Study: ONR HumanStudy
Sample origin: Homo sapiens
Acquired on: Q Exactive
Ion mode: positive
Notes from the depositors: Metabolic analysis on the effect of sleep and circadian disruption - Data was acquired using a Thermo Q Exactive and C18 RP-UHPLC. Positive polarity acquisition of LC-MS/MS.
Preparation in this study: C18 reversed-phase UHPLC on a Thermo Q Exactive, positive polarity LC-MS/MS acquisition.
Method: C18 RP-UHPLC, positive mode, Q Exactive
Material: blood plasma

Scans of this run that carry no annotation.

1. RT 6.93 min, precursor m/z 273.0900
273.094 100
150.104 2
87.045 2
254.250 1
259.081 1
88.886 1

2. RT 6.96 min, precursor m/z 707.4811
639.496 100
184.074 57
640.510 41
73.029 36
90.977 12
641.509 10
106.952 7
109.942 7
110.039 7

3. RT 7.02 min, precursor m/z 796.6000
184.073 100
146.982 20
86.096 18
185.077 7

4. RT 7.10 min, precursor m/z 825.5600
184.073 100
86.096 50
146.982 44
162.958 12
185.079 5

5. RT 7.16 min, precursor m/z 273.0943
273.094 100
150.104 2
87.045 1
225.001 1

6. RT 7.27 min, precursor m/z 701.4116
184.073 100
226.951 44
158.964 33
90.977 26
86.097 7
545.003 5
603.603 4

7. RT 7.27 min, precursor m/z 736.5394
74.097 100
184.074 51
185.077 11

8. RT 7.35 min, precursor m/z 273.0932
273.094 100
150.104 4
87.044 3

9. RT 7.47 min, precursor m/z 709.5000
641.510 100
642.512 63
90.977 21
554.937 8
649.231 7
261.847 7
421.823 7
67.017 6
63.998 6
85.981 6

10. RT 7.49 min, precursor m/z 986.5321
146.982 100
86.096 38
599.511 11
782.574 5
95.086 4

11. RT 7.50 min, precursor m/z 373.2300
90.977 100
327.227 79
328.234 11
331.225 7
245.268 5
75.045 5
53.949 4

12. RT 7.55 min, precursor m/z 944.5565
146.982 100
86.096 49
625.527 12
808.597 10
626.527 8

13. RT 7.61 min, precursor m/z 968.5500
146.982 100
86.096 46
649.520 12
184.075 6
773.511 6
650.531 5
264.068 5
85.102 4
786.062 4

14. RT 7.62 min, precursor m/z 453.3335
187.037 100
222.920 7
360.346 7
188.042 6
66.937 6
221.771 5
114.881 5
94.931 5

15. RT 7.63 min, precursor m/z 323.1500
323.145 100
87.044 11
251.129 6
255.060 6
97.102 5
85.102 5

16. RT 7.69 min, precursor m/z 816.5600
184.073 100
86.096 17
185.077 11
146.982 8
125.000 4

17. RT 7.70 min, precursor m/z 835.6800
184.073 100
86.096 32
146.982 22
185.077 6
652.604 5
125.000 5
